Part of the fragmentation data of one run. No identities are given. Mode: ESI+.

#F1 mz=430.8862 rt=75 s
mzs = [320.904, 318.856, 208.887, 210.939, 413.137, 320.288, 343.062];
intensities = [100, 52, 10, 5, 5, 5, 2];

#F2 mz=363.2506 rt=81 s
mzs = [247.066, 99.061, 265.142, 344.931, 148.949, 345.948, 326.943];
intensities = [100, 26, 24, 20, 18, 5, 2];

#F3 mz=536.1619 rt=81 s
mzs = [299.061, 281.051, 149.044, 415.035, 344.976, 359.028, 167.055, 221.084, 341.016, 223.063, 239.094, 326.964, 147.065, 503.105, 225.041, 128.953, 355.067];
intensities = [100, 74, 56, 48, 24, 18, 13, 13, 10, 8, 5, 4, 4, 3, 3, 3, 3];

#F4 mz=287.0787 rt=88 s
mzs = [177.072, 269.190, 242.036, 270.159, 187.167, 242.942, 224.915, 250.968, 244.052, 231.059, 205.010, 227.076, 178.052];
intensities = [100, 16, 8, 5, 5, 4, 3, 3, 3, 3, 3, 2, 2];

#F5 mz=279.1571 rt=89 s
mzs = [205.034, 148.938, 166.973, 261.158, 204.036, 262.197, 236.955, 220.972, 162.160];
intensities = [100, 18, 17, 12, 3, 3, 3, 3, 2];

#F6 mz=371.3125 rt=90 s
mzs = [259.151, 355.070, 129.000, 241.136, 146.992, 353.122, 111.016, 286.854, 354.439, 268.301];
intensities = [100, 42, 23, 23, 21, 4, 4, 3, 2, 2];

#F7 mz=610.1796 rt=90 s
mzs = [355.069, 285.009, 221.084, 299.060, 149.044, 281.050, 239.094, 415.036, 400.982, 418.994, 344.976, 266.998, 225.043, 425.320];
intensities = [100, 28, 28, 21, 18, 15, 11, 10, 9, 6, 5, 4, 2, 2];

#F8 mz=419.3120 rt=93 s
mzs = [275.039, 293.120, 127.036, 400.951, 148.949, 85.120, 402.071, 334.871, 374.040, 374.915, 71.086, 333.880, 358.917, 261.222];
intensities = [100, 73, 63, 16, 14, 12, 8, 8, 8, 5, 5, 4, 3, 2];

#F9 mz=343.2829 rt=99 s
mzs = [231.144, 240.149, 242.978, 118.965, 297.996, 324.971, 326.073, 298.775, 101.046, 280.154, 321.087, 286.114, 258.952, 299.982, 113.126, 280.841, 199.075, 221.094, 300.971, 145.082, 315.901, 225.157, 183.944, 316.694, 303.030, 142.973, 244.926, 203.093, 227.132, 295.942, 306.837, 158.116];
intensities = [100, 33, 30, 30, 30, 21, 17, 14, 11, 10, 8, 8, 7, 6, 6, 5, 5, 5, 4, 4, 4, 4, 3, 3, 3, 3, 3, 3, 2, 2, 2, 2];

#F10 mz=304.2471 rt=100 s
mzs = [164.920, 128.953, 218.865, 209.840, 126.082, 144.926, 280.999];
intensities = [100, 31, 23, 7, 7, 6, 6];

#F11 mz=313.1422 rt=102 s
mzs = [205.063, 183.034, 239.171, 201.139, 129.005, 295.239, 91.091, 263.080, 296.139, 281.182, 254.148, 229.068, 255.027, 250.058, 241.204, 149.104, 257.325, 181.212, 268.195, 271.279, 225.931, 252.311, 277.174, 217.049, 283.118, 123.004, 215.757, 213.015, 197.029, 102.090, 268.804];
intensities = [100, 47, 30, 24, 23, 21, 17, 11, 11, 9, 9, 8, 8, 8, 8, 6, 6, 5, 4, 4, 4, 3, 3, 3, 3, 3, 2, 2, 2, 2, 2];

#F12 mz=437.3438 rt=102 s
mzs = [98.984, 128.953, 210.949, 212.946, 329.289, 343.318, 200.199];
intensities = [100, 31, 21, 18, 7, 6, 6];

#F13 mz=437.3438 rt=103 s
mzs = [392.233, 324.858, 322.925, 419.301, 352.888, 326.897, 211.026, 393.287, 325.887, 213.130];
intensities = [100, 32, 27, 9, 7, 7, 4, 3, 3, 2];

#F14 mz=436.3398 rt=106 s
mzs = [391.295, 322.984, 324.943, 390.395, 324.036, 418.227, 373.143, 419.278];
intensities = [100, 14, 11, 6, 6, 3, 2, 2];

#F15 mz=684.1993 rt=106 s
mzs = [359.027, 341.017, 355.068, 221.083, 149.044, 225.042, 429.088, 285.010, 299.060, 239.092, 281.049, 400.983, 475.003, 135.869, 581.899, 128.953, 267.288, 627.370, 242.886, 258.326, 131.978];
intensities = [100, 67, 50, 48, 38, 29, 28, 22, 21, 18, 11, 11, 6, 6, 5, 5, 5, 5, 5, 4, 4];

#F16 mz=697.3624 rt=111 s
mzs = [323.305, 680.237, 611.759, 678.884, 634.779, 340.049, 612.790, 305.315, 671.087, 599.684, 648.770, 652.794, 680.898, 697.366, 412.983, 633.645, 512.505, 605.510, 541.740, 569.258, 647.521, 494.333, 242.992, 572.197, 653.652, 608.734, 591.767, 635.963, 659.096, 515.861, 607.009, 428.906, 511.680, 616.379, 620.996, 659.782];
intensities = [100, 94, 41, 40, 29, 26, 19, 19, 17, 13, 12, 12, 11, 10, 10, 9, 8, 7, 7, 7, 7, 6, 6, 5, 5, 5, 5, 5, 5, 4, 4, 4, 4, 4, 4, 4];

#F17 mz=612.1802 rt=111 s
mzs = [357.066, 355.069, 149.044, 221.084, 356.070, 285.009, 287.006, 402.981, 223.081, 281.049, 299.061, 239.094, 301.061, 417.033, 283.048, 286.011, 388.283, 150.043, 102.047, 357.011, 203.199, 275.833, 112.949, 109.002];
intensities = [100, 67, 37, 33, 30, 25, 23, 17, 17, 16, 15, 14, 13, 10, 8, 8, 7, 7, 7, 6, 6, 6, 6, 5];

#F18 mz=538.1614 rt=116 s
mzs = [521.087, 505.073, 282.957, 280.958, 519.893, 521.852, 282.015, 452.751, 453.901];
intensities = [100, 39, 13, 8, 7, 5, 3, 3, 3];

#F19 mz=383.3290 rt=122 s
mzs = [365.080, 366.146, 338.948, 346.766, 175.109, 347.968, 322.823, 325.171, 355.417, 324.029, 281.168, 298.916, 173.149, 339.878, 369.129, 297.908, 343.081, 247.053, 231.167, 215.209, 361.031, 139.908, 337.982, 253.123, 261.219, 293.133, 245.202, 257.229, 255.319, 128.968, 296.236, 353.774, 306.322, 301.015, 159.019, 235.136];
intensities = [100, 55, 35, 18, 16, 13, 13, 13, 11, 10, 10, 10, 10, 10, 9, 9, 9, 9, 9, 8, 8, 8, 8, 7, 7, 7, 7, 7, 7, 7, 6, 6, 6, 6, 5, 5];

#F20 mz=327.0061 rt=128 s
mzs = [250.922, 174.924, 308.996, 281.101, 281.858, 267.126, 268.276, 241.726, 285.151];
intensities = [100, 11, 5, 5, 4, 4, 3, 2, 2];

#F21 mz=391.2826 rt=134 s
mzs = [279.086, 148.970, 113.067, 261.001, 166.980, 71.093];
intensities = [100, 87, 30, 23, 18, 7];

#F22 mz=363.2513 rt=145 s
mzs = [247.072, 99.086, 265.083, 148.993, 344.878, 346.004, 318.221, 318.968];
intensities = [100, 28, 22, 21, 12, 6, 4, 3];

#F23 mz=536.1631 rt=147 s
mzs = [299.061, 281.050, 149.044, 344.976, 415.035, 167.055, 359.027, 221.083, 341.018, 326.965, 223.063, 225.042, 128.953, 147.065, 283.026, 355.071, 324.990, 239.092];
intensities = [100, 86, 79, 34, 17, 16, 13, 13, 10, 8, 7, 7, 5, 5, 3, 2, 2, 2];

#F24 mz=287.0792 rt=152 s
mzs = [177.013, 269.122, 242.004, 242.926, 224.917, 246.008, 187.189, 266.866, 270.212, 209.040];
intensities = [100, 20, 8, 6, 4, 4, 3, 3, 3, 2];

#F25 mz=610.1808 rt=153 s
mzs = [355.069, 221.084, 285.009, 299.061, 281.050, 149.044, 400.984, 239.095, 415.036, 418.995, 167.056, 344.978, 266.998, 373.082];
intensities = [100, 29, 27, 18, 15, 15, 10, 9, 9, 6, 5, 4, 3, 2];

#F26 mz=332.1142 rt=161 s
mzs = [189.022, 286.890, 290.303, 314.167, 315.158, 269.080, 253.969, 229.031, 255.928, 251.003, 177.142];
intensities = [100, 39, 25, 11, 10, 6, 5, 3, 2, 2, 2];

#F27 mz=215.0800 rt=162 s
mzs = [59.045, 117.059, 197.048, 173.104, 155.126, 141.180, 159.090, 197.922, 170.050, 169.112, 137.114, 171.123, 129.048, 97.030, 134.968, 200.078, 158.019];
intensities = [100, 51, 39, 9, 9, 9, 8, 5, 5, 4, 4, 4, 3, 2, 2, 2, 2];

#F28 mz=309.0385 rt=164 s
mzs = [165.921, 263.794, 245.950, 175.117, 189.115, 291.200, 233.098, 117.078, 239.110, 251.182, 273.050, 280.894, 210.863, 249.125, 141.077, 95.076, 292.183, 244.991, 231.093, 139.143, 275.093, 153.049, 265.202, 155.165, 125.065];
intensities = [100, 73, 26, 26, 26, 20, 10, 8, 8, 8, 6, 6, 6, 5, 4, 3, 3, 3, 3, 3, 3, 3, 3, 2, 2];

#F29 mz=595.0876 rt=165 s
mzs = [451.928, 576.345, 577.302, 550.279, 537.325, 578.339, 453.063, 532.282, 549.517, 497.054, 559.244, 587.558, 399.477, 475.404, 589.961, 513.375, 522.417, 563.318, 521.405, 311.291, 449.350, 478.426, 473.505, 471.507, 480.286, 526.398, 465.776, 562.148, 291.074, 470.101, 350.269, 531.298, 463.211, 436.410, 530.253, 476.167];
intensities = [100, 35, 35, 26, 25, 13, 11, 10, 9, 9, 9, 9, 8, 7, 7, 6, 6, 5, 5, 5, 5, 5, 4, 4, 4, 4, 4, 4, 4, 4, 4, 4, 4, 4, 4, 3];

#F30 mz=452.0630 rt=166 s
mzs = [434.253, 396.165, 395.046, 388.278, 389.243, 407.358, 435.395, 371.209, 433.433, 406.293, 309.019, 372.223, 244.983, 217.154, 332.046, 367.305, 391.251, 311.031, 397.123, 408.207, 284.945, 208.029, 416.290, 316.318, 401.484, 373.305, 339.169, 235.048, 415.470, 255.109, 417.277, 258.271, 420.242, 291.234, 370.189, 361.174];
intensities = [100, 46, 40, 37, 21, 17, 14, 11, 11, 11, 10, 9, 8, 6, 5, 5, 5, 4, 4, 4, 4, 4, 4, 4, 4, 4, 4, 4, 4, 4, 4, 4, 4, 3, 3, 3];

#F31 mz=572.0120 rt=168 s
mzs = [554.385, 553.420, 560.424, 509.267, 514.601, 536.318, 527.405, 555.486, 513.398, 499.294, 540.360, 526.347, 515.867, 535.347, 561.136, 549.451, 498.367, 510.157, 539.184, 457.437, 495.337, 292.359, 500.416, 450.537, 496.860, 294.219, 546.509, 406.262, 528.240, 492.370, 400.329, 428.923, 395.337, 471.823, 293.255, 537.441];
intensities = [100, 39, 38, 21, 17, 16, 15, 13, 11, 10, 10, 9, 9, 8, 8, 7, 7, 6, 6, 6, 6, 6, 6, 5, 5, 5, 5, 5, 4, 4, 4, 4, 4, 4, 4, 4];

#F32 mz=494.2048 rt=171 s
mzs = [449.114, 476.353, 338.360, 475.672, 477.310, 431.175, 436.273, 393.151, 485.966, 462.295, 413.322, 450.262, 362.249, 458.327, 447.781];
intensities = [100, 21, 11, 9, 7, 6, 5, 4, 4, 4, 3, 3, 3, 2, 2];

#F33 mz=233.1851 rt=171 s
mzs = [233.187, 198.111, 215.143, 163.075, 121.101, 170.117, 152.991, 132.009, 135.079, 187.075, 175.059, 189.154, 154.153, 159.081, 191.102, 152.009, 92.977];
intensities = [100, 25, 24, 21, 19, 19, 18, 17, 16, 15, 15, 14, 12, 12, 12, 12, 11];

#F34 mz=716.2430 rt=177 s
mzs = [268.048, 698.406, 699.560, 707.945, 697.426, 671.518, 589.211, 684.458, 653.334, 628.097, 680.380, 563.255, 670.646, 664.721, 640.251, 530.412, 618.950, 507.413, 610.584, 543.202, 642.786, 617.537, 672.407, 503.202, 553.542, 500.447, 693.321, 685.818, 679.692, 328.135, 286.187, 681.492, 278.950, 376.051, 421.436, 235.099];
intensities = [100, 36, 26, 24, 14, 11, 10, 9, 6, 6, 6, 6, 5, 5, 4, 4, 4, 4, 3, 3, 3, 3, 3, 3, 3, 3, 3, 3, 3, 2, 2, 2, 2, 2, 2, 2];

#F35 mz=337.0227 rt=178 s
mzs = [319.249, 318.205, 163.000, 82.965, 175.017, 239.085, 140.980, 305.007, 227.029, 292.243, 159.038, 255.026, 180.985, 276.286, 320.277, 307.258, 283.236, 271.230, 222.144, 233.080, 137.017, 280.194, 270.196, 221.025, 231.011, 300.250, 240.003, 199.046, 227.910, 186.917, 249.251, 262.295, 294.274, 203.114, 258.136, 282.098];
intensities = [100, 98, 90, 72, 57, 51, 34, 26, 24, 21, 20, 20, 17, 16, 16, 13, 10, 9, 9, 9, 9, 8, 8, 7, 7, 7, 7, 6, 6, 5, 4, 4, 4, 4, 4, 4];

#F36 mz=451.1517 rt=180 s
mzs = [395.099, 331.130, 387.192, 433.152, 377.090, 244.997, 165.031, 199.036, 339.030, 394.088, 338.026, 262.996, 369.183, 231.077, 184.063, 321.028, 181.025, 175.014, 313.119, 260.991, 261.995];
intensities = [100, 71, 51, 44, 29, 16, 13, 13, 12, 11, 6, 5, 5, 5, 4, 3, 3, 3, 3, 3, 3];

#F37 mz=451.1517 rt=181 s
mzs = [395.056, 433.132, 387.166, 394.041, 395.728, 434.200, 244.968, 393.112];
intensities = [100, 23, 20, 16, 6, 4, 3, 2];

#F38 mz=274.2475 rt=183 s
mzs = [256.111, 242.133, 239.192, 257.175, 178.178, 230.292, 171.958, 237.986, 214.062, 174.938, 210.100, 142.971, 190.153];
intensities = [100, 51, 27, 25, 22, 16, 11, 10, 9, 7, 4, 4, 4];

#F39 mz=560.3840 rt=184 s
mzs = [543.300, 542.215, 292.029, 515.401, 290.981, 528.328, 497.320, 524.347, 551.732, 525.259, 479.384, 516.452, 552.539, 544.178, 293.068, 514.314, 504.349, 502.338, 487.301, 424.136, 419.207];
intensities = [100, 25, 13, 10, 9, 7, 5, 5, 4, 4, 3, 3, 3, 3, 3, 3, 2, 2, 2, 2, 2];

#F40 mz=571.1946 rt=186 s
mzs = [122.921, 553.335, 554.401, 552.297, 525.367, 449.215, 559.369, 562.186, 526.300, 527.475, 536.311, 535.345, 440.935, 515.245, 508.345];
intensities = [100, 60, 16, 14, 6, 5, 4, 4, 3, 3, 3, 3, 3, 3, 3];

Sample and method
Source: Mus musculus
Mass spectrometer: LTQ Orbitrap Velos
This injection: method: LC-MS/MS lipidomics, positive mode, C18 150 mm; time: 6 days; material: brain cortex; treatment: West Nile virus E218A mutant; strain: C57BL/6J; extract: MPLEx chloroform/methanol, lipid phase
Dataset: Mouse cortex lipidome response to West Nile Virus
